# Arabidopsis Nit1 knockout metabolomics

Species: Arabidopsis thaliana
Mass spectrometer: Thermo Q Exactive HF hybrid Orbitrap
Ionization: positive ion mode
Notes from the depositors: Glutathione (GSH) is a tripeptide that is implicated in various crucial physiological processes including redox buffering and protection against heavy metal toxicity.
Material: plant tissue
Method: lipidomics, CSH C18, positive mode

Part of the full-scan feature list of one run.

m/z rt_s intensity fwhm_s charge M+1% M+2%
924.1174 184 4.6e5 2 - - -
150.6082 184 3.5e5 3 - - -
848.4789 185 5.1e5 7 - - -
467.2796 185 4.9e5 2 1 36 -
1082.5756 185 4.7e5 2 3 247 -
848.8806 185 3.2e5 3 - - -
1076.9010 185 3.7e6 2 3 173 -
827.4924 185 5.8e5 6 1 50 -
768.5188 185 3.8e5 2 1 51 -
395.2774 185 3.6e5 3 - - -
426.7733 185 3.2e5 3 2 59 -
466.4110 185 3.2e5 1 - - -
1060.3473 185 3.0e6 9 1 9 -
1060.0967 185 3.0e6 9 2 67 -
780.5269 185 2.7e6 2 1 52 13
607.2922 185 2.0e6 2 1 40 -
583.4370 185 1.2e6 1 - - -
1060.8488 185 1.2e6 9 - - -
1084.2301 185 6.8e5 2 3 129 -
854.5555 185 6.4e5 4 1 38 -
814.5585 185 4.1e5 8 1 49 -
478.4111 185 4.0e5 2 1 14 -
1091.8879 185 3.9e5 2 - - -
599.4104 186 3.1e6 3 - - -
379.2635 186 2.0e6 3 1 21 -
450.3795 186 1.5e6 3 1 28 -
415.3422 186 5.0e5 3 - - -
581.3993 186 4.1e5 2 1 41 -
433.3528 186 4.0e5 3 - - -
363.2686 186 7.3e5 3 1 27 -
187.0618 186 7.2e5 34 - - -
557.4140 186 4.0e5 2 - - -
790.5600 187 3.6e5 3 1 54 -
226.9516 187 3.2e5 6 - - -
301.1413 187 3.8e6 3 1 18 -
848.2789 187 4.5e5 8 - - -
535.4012 187 4.1e5 2 2 60 -
456.4205 187 4.0e5 2 - - -
624.4114 188 1.2e6 4 1 29 -
366.2643 188 8.4e5 15 - - -
757.4655 188 5.8e5 2 - - -
440.7890 188 4.1e5 2 2 75 -
513.3873 188 3.4e5 2 - - -
337.2531 188 5.5e5 2 - - -
848.0774 188 3.7e5 9 - - -
646.4844 188 3.6e5 2 - - -
1059.8458 189 2.5e6 9 - - -
567.4206 189 1.3e6 2 1 46 -
754.4667 189 6.1e5 2 1 50 -
387.2798 189 4.4e5 2 - - -
560.4012 189 4.1e5 2 - - -
975.5655 189 3.5e5 2 - - -
1071.5690 189 1.6e6 2 3 209 -
811.4973 189 1.2e6 2 - - -
812.5052 189 1.1e6 3 - - -
1099.6716 189 9.2e5 2 1 65 -
788.5437 189 7.4e5 3 1 33 -
483.2637 189 6.9e5 4 - - -
770.5339 189 6.6e5 2 1 54 -
783.4665 190 3.2e6 2 1 51 -
479.2517 190 2.1e6 4 1 22 29
489.2807 190 1.9e6 4 1 32 -
826.5605 190 1.5e6 2 1 40 -
778.5097 190 1.2e6 2 - - -
786.5289 190 1.1e6 3 1 48 -
439.3575 190 8.0e5 2 - - -
1077.5780 190 6.4e5 2 - - -
405.3194 190 4.9e5 2 - - -
265.2528 190 4.7e5 2 - - -
810.5282 190 4.4e5 3 - - -
480.4050 190 4.4e5 2 - - -
191.0706 190 4.3e5 4 - - -
427.3579 190 3.5e5 3 - - -
140.0683 190 3.2e5 3 - - -
819.5969 190 4.0e6 2 1 54 17
463.3789 190 3.4e6 2 1 24 -
1156.6687 190 1.1e6 2 - - -
527.3377 190 5.9e5 4 - - -
844.4971 191 6.6e5 2 1 52 -
567.4417 191 4.3e5 2 - - -
826.5214 191 1.3e6 2 1 52 17
650.4635 191 1.3e6 2 - - -
849.4534 191 4.8e5 2 - - -
341.3056 192 5.7e5 2 - - -
852.5761 192 4.8e5 2 1 43 -
803.4924 192 4.3e5 3 - - -
838.5610 192 3.3e5 2 - - -
600.4176 192 3.4e6 5 - - -
599.4104 192 1.5e6 4 - - -
181.1224 192 1.4e6 6 - - -
359.3160 192 1.4e6 2 - - -
150.3535 192 1.0e6 3 - - -
150.3574 192 7.3e5 2 - - -
491.3524 192 7.2e5 2 - - -
855.4309 192 4.9e5 2 - - -
150.6043 192 4.5e5 2 - - -
376.3425 192 4.3e5 2 - - -
982.7191 192 3.6e5 2 - - -
981.7144 192 3.2e5 2 - - -
443.2691 192 3.1e5 2 - - -
